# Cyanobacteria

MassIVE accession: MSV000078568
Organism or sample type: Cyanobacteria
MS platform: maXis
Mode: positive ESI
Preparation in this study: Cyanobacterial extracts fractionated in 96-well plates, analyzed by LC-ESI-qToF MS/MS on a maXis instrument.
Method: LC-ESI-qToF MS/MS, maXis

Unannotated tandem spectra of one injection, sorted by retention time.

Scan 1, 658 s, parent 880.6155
ion 153.857: 0.11
ion 155.042: 0.12
ion 162.020: 0.13
ion 163.075: 0.12
ion 207.096: 0.10
ion 214.970: 0.15
ion 226.951: 0.34
ion 336.920: 0.11
ion 350.207: 0.10
ion 430.915: 0.19
ion 472.902: 0.13
ion 541.467: 0.13
ion 602.305: 0.11
ion 636.641: 0.24
ion 744.853: 0.13
ion 876.537: 0.15
ion 877.717: 0.11
ion 878.637: 1.00

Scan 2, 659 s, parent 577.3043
ion 433.201: 0.05
ion 434.246: 0.04
ion 435.253: 0.11
ion 436.257: 0.04
ion 447.220: 0.07
ion 448.223: 0.03
ion 461.231: 0.05
ion 462.240: 0.04
ion 506.232: 0.07
ion 507.275: 0.19
ion 508.277: 0.07
ion 534.264: 0.04
ion 535.271: 1.00
ion 536.275: 0.29
ion 537.277: 0.07

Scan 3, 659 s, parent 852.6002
ion 158.964: 0.13
ion 214.971: 0.20
ion 226.952: 1.00
ion 306.897: 0.15
ion 313.173: 0.13
ion 320.876: 0.23
ion 429.336: 0.13
ion 430.917: 0.31
ion 438.494: 0.19
ion 494.993: 0.14
ion 592.814: 0.16
ion 610.626: 0.14
ion 611.622: 0.26
ion 638.654: 0.22
ion 683.438: 0.13
ion 716.272: 0.13
ion 771.855: 0.19
ion 849.843: 0.15

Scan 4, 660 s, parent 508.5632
ion 159.115: 0.44
ion 183.091: 0.50
ion 226.950: 0.62
ion 306.903: 0.79
ion 312.792: 0.42
ion 323.222: 0.43
ion 340.815: 0.44
ion 371.161: 0.76
ion 373.171: 0.58
ion 397.231: 0.44
ion 430.909: 0.41
ion 438.226: 0.46
ion 439.143: 0.43
ion 441.299: 1.00
ion 501.416: 0.58
ion 504.330: 0.71
ion 506.564: 0.87
ion 506.795: 0.49

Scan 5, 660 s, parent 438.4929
ion 134.985: 0.46
ion 193.876: 0.34
ion 214.254: 0.95
ion 242.295: 0.36
ion 246.834: 0.41
ion 260.321: 0.38
ion 301.180: 0.47
ion 316.223: 0.33
ion 318.300: 0.32
ion 320.284: 0.35
ion 320.858: 0.37
ion 322.874: 0.54
ion 371.162: 1.00
ion 372.168: 0.57
ion 389.672: 0.32
ion 389.849: 0.33
ion 390.848: 0.34
ion 436.412: 0.49

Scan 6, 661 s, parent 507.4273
ion 102.089: 0.48
ion 184.891: 0.56
ion 226.915: 0.52
ion 242.923: 0.50
ion 334.176: 0.49
ion 350.386: 0.56
ion 358.267: 0.54
ion 377.075: 0.46
ion 384.207: 0.49
ion 416.409: 0.46
ion 430.929: 0.66
ion 441.298: 0.50
ion 447.154: 0.49
ion 461.418: 0.51
ion 475.321: 0.80
ion 504.303: 0.48
ion 504.383: 0.52
ion 505.333: 1.00

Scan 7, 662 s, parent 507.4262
ion 127.032: 0.56
ion 158.965: 0.67
ion 235.130: 0.68
ion 254.275: 0.52
ion 342.666: 0.75
ion 371.165: 0.70
ion 372.188: 0.54
ion 405.846: 0.65
ion 437.237: 0.85
ion 439.358: 0.60
ion 443.325: 0.67
ion 485.296: 0.59
ion 504.304: 0.56
ion 504.595: 0.60
ion 505.307: 0.63
ion 505.341: 1.00
ion 505.552: 0.72
ion 505.789: 0.64

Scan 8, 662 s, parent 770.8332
ion 96.923: 0.10
ion 121.068: 0.10
ion 158.967: 0.35
ion 173.159: 0.09
ion 205.108: 0.12
ion 214.977: 0.10
ion 226.953: 1.00
ion 334.042: 0.12
ion 362.935: 0.24
ion 430.915: 0.32
ion 466.800: 0.10
ion 498.902: 0.34
ion 566.888: 0.33
ion 608.636: 0.09
ion 634.879: 0.12
ion 702.648: 0.13
ion 702.881: 0.12
ion 704.618: 0.09

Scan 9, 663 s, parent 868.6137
ion 181.099: 0.09
ion 226.950: 0.37
ion 252.877: 0.15
ion 358.152: 0.11
ion 362.923: 0.12
ion 430.920: 0.12
ion 534.222: 0.09
ion 535.234: 0.74
ion 536.243: 0.12
ion 566.886: 0.13
ion 594.248: 0.20
ion 595.256: 1.00
ion 596.265: 0.16
ion 634.888: 0.10
ion 702.870: 0.12
ion 865.627: 0.11
ion 866.635: 0.34
ion 866.766: 0.12

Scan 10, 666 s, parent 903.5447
ion 158.962: 0.21
ion 226.952: 0.62
ion 498.904: 0.23
ion 515.247: 0.20
ion 516.240: 0.18
ion 520.250: 0.22
ion 547.278: 0.22
ion 561.249: 0.36
ion 562.264: 0.22
ion 575.263: 0.43
ion 606.282: 0.22
ion 622.287: 0.55
ion 623.285: 0.64
ion 624.298: 0.40
ion 634.878: 0.24
ion 661.304: 0.27
ion 839.538: 0.19
ion 901.585: 1.00

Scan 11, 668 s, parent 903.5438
ion 158.964: 0.21
ion 226.950: 1.00
ion 362.924: 0.34
ion 515.235: 0.20
ion 519.245: 0.20
ion 560.253: 0.27
ion 561.250: 0.31
ion 564.274: 0.22
ion 575.266: 0.41
ion 576.270: 0.23
ion 606.284: 0.20
ion 622.276: 0.42
ion 623.289: 0.68
ion 624.291: 0.22
ion 661.300: 0.21
ion 702.865: 0.19
ion 770.846: 0.32
ion 901.585: 0.60

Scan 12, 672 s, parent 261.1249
ion 121.844: 0.73
ion 157.180: 0.60
ion 160.082: 0.53
ion 190.980: 1.00
ion 216.271: 0.75
ion 259.111: 0.51

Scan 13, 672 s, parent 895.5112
ion 216.918: 0.10
ion 226.951: 0.43
ion 284.815: 0.13
ion 335.071: 0.10
ion 353.054: 0.10
ion 362.928: 0.15
ion 430.912: 0.15
ion 494.561: 0.11
ion 541.218: 1.00
ion 542.228: 0.16
ion 560.228: 0.11
ion 592.668: 0.10
ion 613.235: 0.10
ion 617.231: 0.12
ion 622.265: 0.13
ion 623.280: 0.11
ion 892.637: 0.18
ion 893.794: 0.10

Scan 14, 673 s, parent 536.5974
ion 129.986: 0.43
ion 226.954: 0.44
ion 261.896: 0.49
ion 269.300: 0.57
ion 284.294: 1.00
ion 296.328: 0.55
ion 301.178: 0.50
ion 408.780: 0.48
ion 413.267: 0.49
ion 467.220: 0.58
ion 482.532: 0.49
ion 483.529: 0.52
ion 493.328: 0.44
ion 520.592: 0.49
ion 533.320: 0.93
ion 534.334: 0.72
ion 534.459: 0.45
ion 534.555: 0.66

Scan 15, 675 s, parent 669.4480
ion 134.999: 0.11
ion 158.963: 0.19
ion 215.149: 0.13
ion 226.952: 1.00
ion 227.959: 0.17
ion 272.192: 0.12
ion 281.263: 0.11
ion 294.941: 0.15
ion 362.929: 0.36
ion 430.917: 0.50
ion 431.914: 0.26
ion 498.899: 0.35
ion 515.890: 0.11
ion 640.438: 0.21
ion 666.571: 0.18
ion 666.698: 0.11
ion 667.401: 0.18
ion 667.493: 0.23

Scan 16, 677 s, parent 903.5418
ion 226.953: 1.00
ion 362.927: 0.32
ion 430.923: 0.34
ion 460.222: 0.27
ion 515.232: 0.39
ion 520.245: 0.30
ion 547.269: 0.53
ion 563.253: 0.31
ion 575.265: 0.61
ion 576.264: 0.62
ion 606.280: 0.65
ion 622.279: 0.40
ion 623.282: 0.70
ion 624.286: 0.43
ion 634.875: 0.32
ion 661.301: 0.42
ion 662.303: 0.26
ion 901.572: 0.58

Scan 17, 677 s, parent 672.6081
ion 146.115: 0.11
ion 158.967: 0.05
ion 235.127: 0.04
ion 329.211: 0.05
ion 362.930: 0.05
ion 433.889: 0.04
ion 537.049: 0.04
ion 607.185: 0.04
ion 632.036: 0.05
ion 636.929: 0.05
ion 640.451: 0.08
ion 668.820: 0.05
ion 669.462: 1.00
ion 669.966: 0.70
ion 670.469: 0.44
ion 670.601: 0.05
ion 670.973: 0.11
ion 671.029: 0.04

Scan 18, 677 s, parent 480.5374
ion 94.071: 0.70
ion 213.241: 0.80
ion 226.952: 0.95
ion 238.010: 0.67
ion 238.954: 0.61
ion 242.282: 0.61
ion 256.272: 0.81
ion 258.292: 0.61
ion 264.130: 0.64
ion 292.293: 0.78
ion 297.347: 0.69
ion 345.172: 0.66
ion 399.174: 0.67
ion 441.304: 0.94
ion 464.508: 0.94
ion 477.294: 1.00
ion 478.507: 0.67
ion 478.815: 0.75

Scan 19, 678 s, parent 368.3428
ion 184.886: 0.08
ion 189.096: 0.07
ion 219.960: 0.06
ion 252.876: 0.07
ion 258.008: 0.06
ion 264.127: 0.07
ion 268.313: 0.06
ion 280.890: 0.06
ion 282.317: 1.00
ion 283.317: 0.10
ion 289.178: 0.06
ion 290.045: 0.06
ion 299.002: 0.06
ion 302.919: 0.07
ion 308.338: 0.08
ion 326.344: 0.32
ion 327.350: 0.14
ion 329.128: 0.07

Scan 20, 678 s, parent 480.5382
ion 184.113: 0.74
ion 226.106: 0.58
ion 226.954: 0.73
ion 254.285: 0.60
ion 256.301: 0.58
ion 261.144: 0.66
ion 286.312: 0.63
ion 305.146: 0.68
ion 320.876: 1.00
ion 356.771: 0.92
ion 371.167: 0.65
ion 441.286: 0.60
ion 448.793: 0.66
ion 464.508: 0.68
ion 477.389: 0.61
ion 478.285: 0.77
ion 478.372: 0.63
ion 478.533: 0.92

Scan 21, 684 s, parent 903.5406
ion 226.952: 1.00
ion 362.932: 0.44
ion 516.248: 0.34
ion 520.242: 0.54
ion 533.270: 0.24
ion 547.265: 0.31
ion 566.889: 0.43
ion 575.264: 0.59
ion 606.271: 0.29
ion 607.281: 0.33
ion 623.286: 0.44
ion 624.294: 0.28
ion 634.881: 0.33
ion 661.300: 0.76
ion 702.864: 0.41
ion 770.855: 0.54
ion 838.854: 0.29
ion 901.583: 0.95

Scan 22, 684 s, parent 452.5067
ion 187.036: 0.57
ion 190.984: 0.83
ion 213.987: 0.57
ion 214.254: 0.59
ion 228.263: 1.00
ion 315.905: 0.64
ion 321.862: 0.64
ion 385.178: 0.64
ion 385.240: 0.67
ion 386.244: 0.75
ion 387.171: 0.60
ion 392.412: 0.67
ion 413.297: 0.83
ion 418.777: 0.87
ion 437.292: 0.62
ion 449.351: 0.79
ion 450.190: 0.68
ion 450.385: 0.60

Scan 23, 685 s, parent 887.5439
ion 158.962: 0.16
ion 226.953: 0.21
ion 362.925: 0.14
ion 459.234: 0.12
ion 473.234: 0.14
ion 475.213: 0.14
ion 487.247: 0.15
ion 516.243: 0.13
ion 547.271: 0.49
ion 549.259: 0.12
ion 575.265: 1.00
ion 576.268: 0.67
ion 577.273: 0.22
ion 591.264: 0.12
ion 609.263: 0.14
ion 610.278: 0.11
ion 869.554: 0.20
ion 885.551: 0.43

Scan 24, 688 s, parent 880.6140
ion 105.067: 0.09
ion 144.079: 0.10
ion 214.970: 0.17
ion 216.966: 0.18
ion 217.109: 0.12
ion 226.947: 0.25
ion 362.929: 0.13
ion 371.170: 0.12
ion 430.905: 0.10
ion 472.908: 0.10
ion 522.600: 0.09
ion 540.912: 0.10
ion 636.635: 0.45
ion 719.856: 0.13
ion 779.527: 0.09
ion 814.584: 0.09
ion 878.634: 1.00
ion 878.799: 0.09

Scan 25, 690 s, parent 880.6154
ion 135.087: 0.15
ion 153.961: 0.14
ion 158.967: 0.13
ion 200.968: 0.13
ion 218.970: 0.11
ion 226.952: 0.33
ion 245.006: 0.12
ion 336.232: 0.13
ion 336.925: 0.11
ion 404.912: 0.12
ion 456.308: 0.11
ion 495.571: 0.12
ion 498.891: 0.15
ion 608.884: 0.23
ion 636.644: 0.26
ion 637.656: 0.26
ion 833.931: 0.12
ion 878.635: 1.00

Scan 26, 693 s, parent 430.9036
ion 158.965: 0.15
ion 226.952: 1.00
ion 227.955: 0.07
ion 305.135: 0.03
ion 320.862: 0.04
ion 362.921: 0.04
ion 363.936: 0.03
ion 429.319: 0.12

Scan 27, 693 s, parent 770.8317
ion 130.082: 0.11
ion 158.962: 0.63
ion 201.148: 0.11
ion 226.951: 1.00
ion 229.117: 0.10
ion 301.720: 0.10
ion 333.943: 0.10
ion 362.924: 0.38
ion 430.914: 0.26
ion 498.897: 0.17
ion 500.908: 0.10
ion 566.892: 0.23
ion 634.874: 0.14
ion 635.895: 0.12
ion 640.625: 0.10
ion 653.681: 0.10
ion 702.875: 0.09
ion 770.843: 0.12

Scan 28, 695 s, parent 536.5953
ion 158.959: 0.84
ion 184.883: 0.96
ion 201.866: 0.84
ion 235.915: 0.78
ion 265.056: 0.89
ion 265.137: 0.75
ion 268.315: 1.00
ion 284.291: 0.80
ion 299.351: 0.78
ion 318.808: 0.73
ion 332.908: 0.75
ion 419.697: 0.78
ion 481.262: 0.75
ion 491.104: 0.80
ion 492.550: 0.82
ion 533.358: 0.95
ion 534.337: 0.85
ion 534.502: 0.76

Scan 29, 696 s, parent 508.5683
ion 171.065: 0.57
ion 216.152: 0.52
ion 235.130: 0.47
ion 254.288: 0.47
ion 256.303: 0.52
ion 268.300: 0.45
ion 269.298: 1.00
ion 270.310: 0.47
ion 289.172: 0.47
ion 307.913: 0.53
ion 364.826: 0.44
ion 371.159: 0.44
ion 372.971: 0.44
ion 439.146: 0.45
ion 460.219: 0.52
ion 468.538: 0.66
ion 475.816: 0.58
ion 506.420: 0.46

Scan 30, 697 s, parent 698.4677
ion 87.028: 0.12
ion 158.962: 0.39
ion 218.943: 0.15
ion 226.783: 0.11
ion 226.950: 1.00
ion 249.157: 0.15
ion 288.941: 0.12
ion 312.290: 0.11
ion 362.923: 0.29
ion 430.913: 0.59
ion 498.898: 0.16
ion 522.425: 0.11
ion 545.388: 0.11
ion 562.394: 0.11
ion 566.891: 0.13
ion 653.343: 0.11
ion 669.472: 0.12
ion 695.617: 0.15
